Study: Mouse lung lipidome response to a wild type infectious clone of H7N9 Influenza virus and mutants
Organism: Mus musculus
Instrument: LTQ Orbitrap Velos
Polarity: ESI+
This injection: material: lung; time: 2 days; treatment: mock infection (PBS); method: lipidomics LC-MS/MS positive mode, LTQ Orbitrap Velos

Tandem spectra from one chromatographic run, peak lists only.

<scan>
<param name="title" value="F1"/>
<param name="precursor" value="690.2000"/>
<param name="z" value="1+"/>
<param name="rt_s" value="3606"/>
<masses>209.114 223.068 297.176 342.118 343.029 344.053 345.040 346.017 347.002 355.141 356.146 357.081 358.077 359.094 360.105 361.100 429.261 430.154 431.132 432.125 433.111 434.094 435.119 448.232 449.218 451.150 657.134 672.935</masses>
<heights>2 2 2 3 9 7 12 4 2 2 3 13 11 15 7 4 2 8 39 46 100 42 48 2 3 2 2 4</heights>
</scan>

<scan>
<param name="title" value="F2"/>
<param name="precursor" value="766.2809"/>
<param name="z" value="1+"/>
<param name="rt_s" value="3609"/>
<masses>95.086 100.112 125.000 146.982 184.073 185.077 186.078 187.082 252.270 264.269 282.280</masses>
<heights>1 12 6 2 100 22 16 2 2 19 1</heights>
</scan>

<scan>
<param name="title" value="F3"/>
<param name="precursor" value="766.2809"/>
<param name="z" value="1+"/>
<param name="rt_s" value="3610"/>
<masses>184.022 185.064 186.039 264.233 361.328 378.325 389.336 406.389 492.447 494.500 574.687 576.618 586.635 588.679 604.640 624.685 625.577 685.729 703.608 706.755 707.549 721.675 722.791 723.549 731.562 747.572 748.668 749.636</masses>
<heights>100 36 24 39 9 22 9 32 5 4 3 5 57 12 20 5 44 4 5 6 74 12 8 18 3 5 20 7</heights>
</scan>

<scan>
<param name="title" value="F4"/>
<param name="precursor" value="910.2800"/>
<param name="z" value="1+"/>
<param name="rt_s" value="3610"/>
<masses>104.107 104.906 123.931 149.045 234.833 278.093 281.051 283.019 285.010 286.010 299.063 302.135 305.981 341.021 342.016 343.018 355.070 356.068 357.069 359.029 361.023 385.362 386.461 504.346 633.411 641.498 709.361 825.561</masses>
<heights>14 3 2 7 2 3 5 17 11 4 8 3 100 6 4 3 20 10 15 13 5 3 3 4 3 4 3 4</heights>
</scan>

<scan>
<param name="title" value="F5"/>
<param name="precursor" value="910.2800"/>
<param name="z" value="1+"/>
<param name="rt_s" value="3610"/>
<masses>266.981 280.997 281.938 283.034 305.958 340.958 341.970 343.017 355.053 356.044 357.072 371.049 372.034 373.120 429.068 430.091 431.057 445.167 446.145 447.157 520.186 521.172 649.545 650.615 808.695 850.603 891.815 892.689</masses>
<heights>25 34 20 34 87 56 26 31 100 48 65 92 48 52 61 34 56 76 49 71 17 31 56 24 19 25 21 29</heights>
</scan>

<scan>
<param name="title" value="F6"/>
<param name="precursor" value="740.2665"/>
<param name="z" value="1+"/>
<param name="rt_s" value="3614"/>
<masses>309.278 378.298 429.142 503.208 535.518 557.598 593.101 598.682 599.616 615.698 641.608 647.393 659.500 677.653 680.419 681.520 695.404 696.529 697.558 722.714 723.670</masses>
<heights>8 1 1 2 2 2 2 2 16 1 1 1 1 1 2 100 8 2 4 3 3</heights>
</scan>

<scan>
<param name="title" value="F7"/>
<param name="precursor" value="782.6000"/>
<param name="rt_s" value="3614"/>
<masses>184.027 389.326 390.324 391.337 392.300 393.313 394.284 599.577 641.622 642.309 722.636 723.561 764.637</masses>
<heights>3 2 4 3 7 10 5 3 100 5 6 21 4</heights>
</scan>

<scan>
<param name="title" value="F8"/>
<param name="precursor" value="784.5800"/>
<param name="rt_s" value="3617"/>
<masses>183.998 579.576 601.584 641.688 642.654 643.643 724.855 725.559 726.243 766.675</masses>
<heights>3 2 15 1 2 17 12 100 5 4</heights>
</scan>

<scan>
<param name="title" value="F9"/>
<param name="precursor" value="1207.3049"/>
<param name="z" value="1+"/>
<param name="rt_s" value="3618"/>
<masses>328.975 341.055 342.008 343.045 355.113 356.159 357.206 371.131 403.010 414.988 429.245 445.198 489.125 490.184 563.165 564.129 637.385 638.248 639.090 655.224 712.266 713.157 903.027 1067.975 1092.817 1149.030 1173.423 1190.029</masses>
<heights>28 34 68 45 27 26 39 40 39 85 51 49 39 26 100 32 34 52 61 33 40 50 30 36 26 70 91 30</heights>
</scan>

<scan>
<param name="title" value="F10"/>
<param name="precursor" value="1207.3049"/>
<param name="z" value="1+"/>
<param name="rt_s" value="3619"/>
<masses>341.069 341.967 355.152 356.135 371.329 415.086 429.130 430.176 445.996 476.237 489.164 549.184 563.142 564.227 637.312 638.104 711.235 712.222 802.455 810.688 900.963 918.085 934.210 1065.463 1148.738 1170.476 1172.342 1173.030</masses>
<heights>27 50 67 27 47 42 83 45 27 28 90 35 36 74 39 71 71 37 38 40 25 31 30 33 30 24 100 31</heights>
</scan>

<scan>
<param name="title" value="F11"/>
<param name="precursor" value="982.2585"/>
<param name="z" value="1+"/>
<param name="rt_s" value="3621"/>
<masses>223.010 249.065 251.022 267.064 267.960 281.045 297.106 299.044 325.078 326.958 341.029 355.095 355.882 359.118 371.096 371.985 415.193 429.137 431.229 433.370 445.126 503.131 519.122 520.189 521.132 593.220 594.494 964.272</masses>
<heights>4 5 11 25 3 52 14 5 8 3 54 93 3 2 73 2 5 63 3 4 100 14 26 3 4 4 5 3</heights>
</scan>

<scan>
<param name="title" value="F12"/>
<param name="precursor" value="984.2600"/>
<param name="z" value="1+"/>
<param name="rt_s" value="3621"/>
<masses>248.948 250.968 265.068 267.081 268.073 281.055 282.089 283.197 299.031 325.095 341.055 342.053 343.064 355.200 356.128 357.224 371.122 372.237 373.140 416.106 429.051 431.157 445.163 446.138 447.150 505.222 521.202 595.248</masses>
<heights>24 24 18 45 16 82 40 28 29 11 87 37 23 100 56 49 82 38 75 11 54 51 88 38 87 34 22 23</heights>
</scan>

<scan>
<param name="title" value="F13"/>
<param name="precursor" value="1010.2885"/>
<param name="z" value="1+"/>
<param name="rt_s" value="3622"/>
<masses>250.976 267.112 281.101 297.179 299.168 341.006 355.190 371.145 373.275 402.229 429.227 445.118 446.290 503.266 519.289 562.446 594.667 623.249 625.097 637.626 728.520 755.535 757.697 800.550 905.759 950.563 991.859 992.812</masses>
<heights>18 19 26 12 19 13 95 100 14 10 37 77 17 9 30 10 21 17 22 11 31 9 13 12 10 10 13 15</heights>
</scan>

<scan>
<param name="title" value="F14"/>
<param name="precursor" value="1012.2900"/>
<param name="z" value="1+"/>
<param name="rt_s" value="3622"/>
<masses>251.860 252.930 269.045 281.071 281.948 296.934 299.090 341.023 342.010 344.241 355.221 357.108 371.116 373.102 429.172 430.890 445.246 446.246 447.214 520.109 521.095 651.492 729.933 874.629 968.053 977.549 993.750 994.956</masses>
<heights>18 15 25 46 26 29 18 33 15 16 100 22 89 24 22 17 21 31 43 27 16 23 22 20 17 34 15 28</heights>
</scan>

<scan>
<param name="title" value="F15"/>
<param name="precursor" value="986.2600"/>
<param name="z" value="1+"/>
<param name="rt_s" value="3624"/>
<masses>267.984 281.061 283.086 284.097 299.134 341.050 342.073 343.091 344.095 355.297 356.134 357.065 358.218 371.217 372.223 373.112 375.186 429.205 430.163 431.173 433.051 445.305 446.216 447.114 448.101 449.195 523.344 968.342</masses>
<heights>27 36 52 29 20 35 27 38 27 33 49 100 43 80 35 67 24 23 28 36 28 35 62 63 30 31 21 21</heights>
</scan>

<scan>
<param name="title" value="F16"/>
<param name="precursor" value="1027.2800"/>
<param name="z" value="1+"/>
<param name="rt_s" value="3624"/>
<masses>232.098 281.799 415.337 475.449 493.439 503.193 504.596 563.043 564.299 577.367 667.657 683.764 725.772 728.588 747.640 785.946 797.622 825.023 853.788 882.812 904.050 967.142 971.790 982.870 991.250 995.601 1008.750 1009.555</masses>
<heights>47 34 22 26 27 27 42 17 27 21 40 20 47 43 54 27 25 34 36 21 30 100 24 79 46 57 17 18</heights>
</scan>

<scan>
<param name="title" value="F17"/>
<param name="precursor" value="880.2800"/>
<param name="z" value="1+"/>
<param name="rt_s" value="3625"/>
<masses>149.045 163.061 181.072 207.069 223.064 224.064 225.044 237.080 238.080 239.076 281.051 299.063 311.098 312.100 313.096</masses>
<heights>2 4 1 1 6 2 3 100 23 21 1 1 5 1 2</heights>
</scan>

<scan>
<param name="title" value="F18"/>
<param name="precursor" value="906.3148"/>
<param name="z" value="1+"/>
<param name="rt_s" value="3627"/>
<masses>237.077 267.076 280.900 300.016 341.091 355.093 429.095 503.066 504.448 505.437 506.375 507.458 560.906 562.450 603.424 785.702 786.767 819.534 821.656 824.573 829.163 842.933 845.541 846.688 847.682 860.790 887.769 888.849</masses>
<heights>10 6 8 6 20 51 96 7 12 7 20 9 10 10 9 7 6 12 13 24 100 6 13 17 7 8 25 26</heights>
</scan>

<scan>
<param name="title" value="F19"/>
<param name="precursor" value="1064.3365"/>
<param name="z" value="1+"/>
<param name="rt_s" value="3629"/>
<masses>515.293 539.462 570.420 585.726 607.641 657.747 666.110 700.215 752.731 758.715 774.807 784.735 812.281 889.065 895.577 926.908 961.366 973.734 1005.039 1005.661 1021.792 1028.400 1029.453 1033.125 1047.097 1047.864 1048.833 1057.165</masses>
<heights>27 35 27 27 30 30 29 27 34 34 30 27 33 28 39 35 27 27 41 28 42 31 29 56 56 100 29 36</heights>
</scan>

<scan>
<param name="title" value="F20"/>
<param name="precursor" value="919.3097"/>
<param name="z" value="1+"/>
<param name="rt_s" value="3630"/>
<masses>575.301 576.351 659.609 663.473 698.047 712.325 756.599 757.640 783.775 786.629 789.475 808.753 817.691 824.462 832.810 834.697 835.605 837.844 843.838 845.808 858.589 859.668 860.729 861.684 873.625 883.416 901.157 901.788</masses>
<heights>6 8 7 7 5 6 6 38 11 6 8 10 6 7 13 100 8 6 5 9 13 22 10 23 10 7 7 44</heights>
</scan>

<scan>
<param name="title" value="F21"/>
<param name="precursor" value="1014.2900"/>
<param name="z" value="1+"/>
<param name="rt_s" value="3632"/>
<masses>267.209 281.015 341.044 342.132 344.224 355.029 357.203 371.376 372.064 431.354 432.296 445.322 503.244 505.204 520.847 660.452 698.981 736.461 810.767 871.344 879.995 898.062 926.866 951.206 969.973 978.576 979.331 996.375</masses>
<heights>14 24 40 15 13 49 14 14 20 21 20 23 51 48 18 16 20 16 100 21 21 19 19 26 16 26 30 25</heights>
</scan>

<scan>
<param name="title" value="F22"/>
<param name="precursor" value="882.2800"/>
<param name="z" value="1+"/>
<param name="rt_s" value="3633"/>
<masses>149.046 163.061 181.073 181.119 207.070 223.065 225.053 237.079 238.080 239.076 240.077 241.072 283.049 305.980 311.098 312.099 313.095 337.940 431.368 457.428 655.796 817.009</masses>
<heights>2 5 2 1 1 3 1 100 49 64 10 4 2 4 5 3 6 1 1 1 1 1</heights>
</scan>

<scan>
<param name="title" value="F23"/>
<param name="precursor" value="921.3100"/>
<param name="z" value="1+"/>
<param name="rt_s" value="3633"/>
<masses>625.635 629.382 647.464 649.628 685.652 686.377 698.637 699.891 703.463 739.978 759.337 775.731 781.583 785.679 786.376 791.485 810.638 826.604 827.709 836.730 861.654 862.682 877.980 884.814 885.931 889.476 902.718 903.700</masses>
<heights>11 8 6 8 17 11 6 12 11 6 24 23 12 48 6 13 96 10 8 100 25 16 9 9 23 9 17 21</heights>
</scan>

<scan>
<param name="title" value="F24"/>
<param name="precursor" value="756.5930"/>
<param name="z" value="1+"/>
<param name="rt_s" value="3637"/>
<masses>292.258 339.244 364.246 365.308 367.320 390.267 391.172 392.272 393.328 418.301 551.517 573.546 615.568 696.834 697.522 698.133 712.555 738.575</masses>
<heights>1 1 19 5 25 100 3 16 9 6 1 8 12 4 67 2 1 21</heights>
</scan>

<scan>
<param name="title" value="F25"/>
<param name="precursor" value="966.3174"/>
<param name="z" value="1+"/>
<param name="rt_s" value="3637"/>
<masses>341.976 355.278 356.095 430.082 445.159 446.174 465.420 715.394 781.668 784.572 807.437 810.804 811.585 812.805 841.623 850.856 861.550 870.580 879.945 885.700 904.780 907.586 908.568 909.525 933.800 938.450 949.065 949.854</masses>
<heights>20 25 17 16 19 23 18 18 17 24 18 24 17 17 33 20 21 17 35 17 34 43 32 19 23 16 100 74</heights>
</scan>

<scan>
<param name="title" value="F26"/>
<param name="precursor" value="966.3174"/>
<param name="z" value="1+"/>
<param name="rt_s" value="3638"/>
<masses>281.106 311.358 355.127 429.125 445.197 503.137 624.458 630.060 637.281 652.294 756.622 782.803 784.811 798.770 810.698 812.600 820.945 826.645 849.553 860.874 878.834 889.178 905.938 906.724 908.437 931.442 947.802 948.919</masses>
<heights>14 22 34 24 16 18 20 13 19 31 18 20 86 13 20 15 29 28 24 24 18 28 37 21 100 13 69 63</heights>
</scan>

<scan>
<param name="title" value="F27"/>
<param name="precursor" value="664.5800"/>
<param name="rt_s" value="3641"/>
<masses>270.221 287.195 288.168 289.152 309.242 311.256 341.305 342.268 343.257 361.331 362.234 363.220 470.376 551.363 552.336 607.476 608.387 609.384 619.650 629.545 646.614 647.565</masses>
<heights>1 2 3 1 3 5 10 19 14 1 3 2 1 4 15 15 100 2 1 19 14 46</heights>
</scan>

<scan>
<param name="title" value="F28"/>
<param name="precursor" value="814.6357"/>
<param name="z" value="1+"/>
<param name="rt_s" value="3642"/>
<masses>184.016 185.029 186.021 207.927 628.611 629.635 673.636 754.568 755.592 756.594 771.606 795.757 796.796</masses>
<heights>100 6 1 1 2 25 2 10 4 4 2 4 6</heights>
</scan>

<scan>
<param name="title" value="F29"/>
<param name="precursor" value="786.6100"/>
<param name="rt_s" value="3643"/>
<masses>184.006 184.953 524.453 580.675 601.489 602.556 603.590 645.552 725.524 726.547 727.563 728.628 767.718 768.764</masses>
<heights>100 5 1 1 4 9 5 4 8 64 38 2 4 11</heights>
</scan>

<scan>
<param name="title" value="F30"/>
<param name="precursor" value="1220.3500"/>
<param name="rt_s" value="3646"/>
<masses>266.919 281.089 295.123 324.993 341.109 355.139 371.187 379.086 429.125 445.235 503.263 563.387 577.119 649.041 662.538 787.351 799.554 803.227 913.753 953.277 962.997 1162.365 1168.538 1169.322 1183.744 1184.751 1185.440 1186.174</masses>
<heights>2 6 2 4 10 25 5 2 43 3 21 7 3 5 6 3 2 6 4 2 5 10 33 7 5 34 100 10</heights>
</scan>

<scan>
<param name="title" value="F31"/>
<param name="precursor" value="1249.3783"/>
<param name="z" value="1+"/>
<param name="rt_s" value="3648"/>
<masses>267.091 281.121 282.221 283.272 325.064 327.138 341.300 343.102 355.204 356.165 356.903 360.111 371.251 385.002 415.103 429.216 430.288 431.168 490.180 503.194 504.778 505.545 595.283 1117.945 1170.722 1186.568 1187.300 1232.198</masses>
<heights>6 29 11 6 12 6 6 6 39 12 12 8 13 7 8 100 6 8 6 10 10 7 8 6 10 8 28 10</heights>
</scan>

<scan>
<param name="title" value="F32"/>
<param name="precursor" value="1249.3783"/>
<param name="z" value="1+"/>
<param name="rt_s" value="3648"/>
<masses>267.055 268.029 281.138 325.902 326.956 341.039 341.928 355.122 356.059 360.047 414.933 429.119 430.201 430.895 445.163 445.916 503.153 504.085 504.799 517.610 574.572 652.208 808.591 946.868 1043.721 1185.969 1186.894</masses>
<heights>16 2 7 2 15 17 4 66 44 2 4 100 60 3 8 4 22 40 2 6 3 4 3 6 9 38 8</heights>
</scan>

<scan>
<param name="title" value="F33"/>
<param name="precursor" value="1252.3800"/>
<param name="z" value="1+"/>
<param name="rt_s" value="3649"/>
<masses>281.073 325.058 326.937 340.949 341.908 342.966 344.879 355.102 356.200 357.059 370.965 372.930 429.156 430.068 431.173 432.142 445.111 446.997 449.008 503.153 504.181 505.213 505.935 579.040 581.205 967.214 1188.859 1189.505</masses>
<heights>34 12 20 16 17 24 13 75 21 56 21 25 60 91 44 35 55 25 29 24 28 53 13 19 13 13 100 48</heights>
</scan>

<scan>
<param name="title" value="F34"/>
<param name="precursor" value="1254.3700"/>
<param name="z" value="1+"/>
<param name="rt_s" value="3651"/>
<masses>268.703 281.053 282.078 283.088 299.057 325.038 328.995 341.019 343.050 344.061 355.137 356.104 357.028 358.213 359.065 374.216 430.217 432.095 433.051 434.206 503.129 939.752 1110.041 1175.020 1190.133 1191.114 1194.223 1209.945</masses>
<heights>22 34 44 22 22 34 24 34 46 19 49 44 80 30 27 24 57 100 25 50 21 19 20 27 22 85 30 38</heights>
</scan>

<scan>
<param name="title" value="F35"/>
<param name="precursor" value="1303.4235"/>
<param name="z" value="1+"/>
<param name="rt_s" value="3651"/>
<masses>371.131 894.687 936.129 994.575 996.607 997.485 1030.991 1032.786 1044.080 1173.907 1245.675 1256.181 1268.189 1269.801 1274.346 1285.753 1289.508</masses>
<heights>20 56 46 12 34 26 34 20 22 35 18 15 44 56 100 15 46</heights>
</scan>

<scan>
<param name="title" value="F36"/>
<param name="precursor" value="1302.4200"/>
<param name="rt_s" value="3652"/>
<masses>280.992 355.058 357.067 421.176 596.908 634.497 649.417 742.806 766.783 769.948 781.709 804.525 824.784 969.921 988.881 994.857 999.933 1099.758 1138.691 1164.249 1182.092 1230.550 1244.401 1254.340 1255.396 1284.979</masses>
<heights>17 19 11 20 26 24 47 47 19 41 16 14 24 30 32 100 31 35 36 17 29 27 34 32 35 34</heights>
</scan>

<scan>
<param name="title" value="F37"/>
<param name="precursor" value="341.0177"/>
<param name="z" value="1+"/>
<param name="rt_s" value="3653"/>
<masses>91.058 95.086 324.987 326.967 341.018</masses>
<heights>2 1 69 1 100</heights>
</scan>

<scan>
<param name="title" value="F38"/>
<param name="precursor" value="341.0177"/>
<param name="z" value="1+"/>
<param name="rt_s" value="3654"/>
<masses>81.105 83.073 95.106 97.095 123.127 135.138 209.163 222.969 249.299 253.247 281.251 285.268 295.342 299.197 323.268 324.983 325.981</masses>
<heights>1 1 3 3 1 2 1 1 1 1 5 10 2 2 6 100 13</heights>
</scan>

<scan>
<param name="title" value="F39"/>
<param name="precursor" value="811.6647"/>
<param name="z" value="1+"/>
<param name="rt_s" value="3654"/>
<masses>183.998 605.545 627.606 628.598 751.609 752.583 753.318 793.706</masses>
<heights>48 1 15 14 100 87 4 11</heights>
</scan>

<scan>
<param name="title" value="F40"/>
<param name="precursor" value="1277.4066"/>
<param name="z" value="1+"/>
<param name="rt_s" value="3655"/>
<masses>266.971 355.116 429.137 461.017 489.015 617.535 637.281 694.353 736.514 833.614 847.183 911.388 970.056 970.817 974.038 1050.475 1104.467 1109.842 1136.859 1138.800 1183.658 1189.765 1218.074 1219.663 1220.818 1232.348 1248.374 1260.060</masses>
<heights>34 27 31 14 17 22 24 14 14 19 13 25 22 25 25 20 33 14 28 31 14 18 18 100 43 63 55 41</heights>
</scan>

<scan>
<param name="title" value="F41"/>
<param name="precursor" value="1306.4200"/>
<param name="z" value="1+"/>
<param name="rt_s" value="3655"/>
<masses>325.113 341.010 371.235 617.731 631.416 712.094 862.493 895.123 948.143 997.800 1021.264 1038.765 1073.926 1090.094 1103.506 1134.073 1135.834 1145.827 1173.855 1246.339 1247.079 1248.054 1261.226 1262.955 1270.406 1274.534 1276.441 1287.936</masses>
<heights>28 46 33 17 42 22 37 15 18 60 31 26 27 78 34 29 42 34 64 18 14 72 100 14 49 65 32 36</heights>
</scan>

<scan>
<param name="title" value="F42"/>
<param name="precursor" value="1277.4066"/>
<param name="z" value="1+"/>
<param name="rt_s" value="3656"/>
<masses>427.303 522.205 658.708 659.337 666.531 695.103 798.477 868.972 902.176 962.203 970.023 971.135 1014.784 1020.676 1021.857 1085.123 1141.653 1146.290 1193.463 1205.385 1231.618 1232.401 1233.288 1242.242 1246.386 1250.310 1259.121 1259.972</masses>
<heights>6 6 9 23 15 10 8 5 15 14 7 13 15 9 18 18 19 20 9 7 24 17 8 14 13 6 100 12</heights>
</scan>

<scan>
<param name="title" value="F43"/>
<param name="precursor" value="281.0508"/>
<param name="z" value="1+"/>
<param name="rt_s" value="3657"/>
<masses>98.922 104.921 121.164 137.116 149.109 151.096 153.089 163.097 168.196 183.049 193.223 207.171 219.144 221.130 224.254 227.226 235.273 238.281 246.281 248.148 253.100 262.232 263.221 264.259 265.033</masses>
<heights>3 4 2 4 2 2 3 2 4 1 5 2 7 11 3 12 14 1 9 1 9 3 100 15 3</heights>
</scan>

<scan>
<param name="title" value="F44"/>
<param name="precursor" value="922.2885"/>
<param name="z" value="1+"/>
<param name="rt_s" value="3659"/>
<masses>267.044 268.044 281.045 341.058 342.058 355.058 356.146 371.150 372.072 429.343 430.060 445.226 446.201 465.293 519.224 520.117 691.349 782.657 783.740 785.303 812.587 838.813 845.659 860.603 861.980 867.703 905.307 905.964</masses>
<heights>46 24 26 55 18 50 100 74 77 15 33 52 65 15 24 14 12 17 19 12 16 41 14 13 10 16 12 41</heights>
</scan>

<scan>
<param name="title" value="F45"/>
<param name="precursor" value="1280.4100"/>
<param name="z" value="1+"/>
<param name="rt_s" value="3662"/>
<masses>326.973 341.034 355.077 357.060 399.227 429.094 447.271 489.227 491.442 563.390 564.086 590.866 593.013 631.683 858.191 940.696 976.181 1065.102 1115.061 1129.471 1201.232 1205.637 1220.193 1221.136 1234.393 1236.462 1245.429 1262.385</masses>
<heights>26 25 100 21 27 31 20 43 20 57 22 22 23 19 20 26 21 29 24 41 19 20 98 59 22 21 36 83</heights>
</scan>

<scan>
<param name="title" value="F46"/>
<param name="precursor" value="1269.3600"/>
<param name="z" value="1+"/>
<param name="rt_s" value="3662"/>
<masses>309.019 564.194 593.167 626.931 807.338 808.978 811.713 812.874 826.495 845.486 869.491 924.637 957.477 999.914 1002.856 1044.395 1045.568 1105.228 1188.850 1223.171 1228.397 1251.439 1252.284 1253.306 1269.349</masses>
<heights>2 2 1 3 3 4 3 4 3 4 4 7 5 6 6 4 5 5 3 8 5 5 4 20 100</heights>
</scan>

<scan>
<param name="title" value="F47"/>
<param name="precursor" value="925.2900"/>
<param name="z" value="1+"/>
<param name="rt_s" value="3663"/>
<masses>341.213 342.110 343.164 344.029 355.132 356.050 356.940 371.129 372.165 373.165 445.104 446.364 447.224 479.251 519.608 520.335 522.098 558.438 561.071 665.532 765.161 785.660 803.870 840.703 843.701 865.411 866.629 907.412</masses>
<heights>46 18 14 25 18 25 32 32 41 40 63 63 22 23 33 21 27 27 16 19 14 68 14 25 15 24 47 100</heights>
</scan>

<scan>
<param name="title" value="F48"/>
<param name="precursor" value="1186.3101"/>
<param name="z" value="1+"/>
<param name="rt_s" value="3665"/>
<masses>281.218 283.107 535.380 581.540 608.956 774.673 823.859 834.579 847.049 852.192 875.597 917.560 930.221 951.013 963.193 1002.704 1020.933 1023.926 1054.675 1068.681 1075.026 1101.576 1125.883 1133.646 1144.703 1150.844 1167.937 1168.896</masses>
<heights>24 50 30 25 28 26 27 32 20 33 22 25 29 38 23 44 29 30 30 23 21 39 65 47 25 55 100 46</heights>
</scan>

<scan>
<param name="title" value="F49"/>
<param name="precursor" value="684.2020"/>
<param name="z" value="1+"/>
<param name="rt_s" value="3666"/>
<masses>147.066 149.045 167.056 207.033 209.011 221.085 223.064 225.043 227.023 239.095 267.000 281.052 285.010 295.104 299.062 324.988 326.965 341.019 342.998 344.977 355.071 359.030 400.986 415.038 418.996 429.090 475.004 489.053</masses>
<heights>2 35 8 3 2 38 7 32 2 18 4 14 27 3 19 3 1 66 2 1 54 100 12 3 7 22 5 1</heights>
</scan>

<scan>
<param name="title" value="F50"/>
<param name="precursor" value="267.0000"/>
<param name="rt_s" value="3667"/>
<masses>109.054 123.130 134.968 137.075 143.103 145.100 147.161 155.008 161.140 169.149 171.155 173.111 183.064 185.158 193.116 197.139 203.010 207.132 209.088 210.039 211.066 221.082 224.134 225.128 231.150 239.244 249.152 250.213</masses>
<heights>5 11 4 4 6 5 4 5 12 33 29 15 16 13 11 38 4 14 13 5 73 14 6 24 29 14 100 7</heights>
</scan>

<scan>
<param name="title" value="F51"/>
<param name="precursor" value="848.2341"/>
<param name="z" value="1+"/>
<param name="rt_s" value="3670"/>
<masses>205.061 206.993 237.063 266.956 281.126 311.070 341.011 355.088 371.074 385.094 429.083 445.125 459.106 503.097 533.155 707.617 788.752 789.685 815.276 816.290</masses>
<heights>2 8 100 3 2 15 6 14 14 7 9 12 6 2 5 2 2 2 1 2</heights>
</scan>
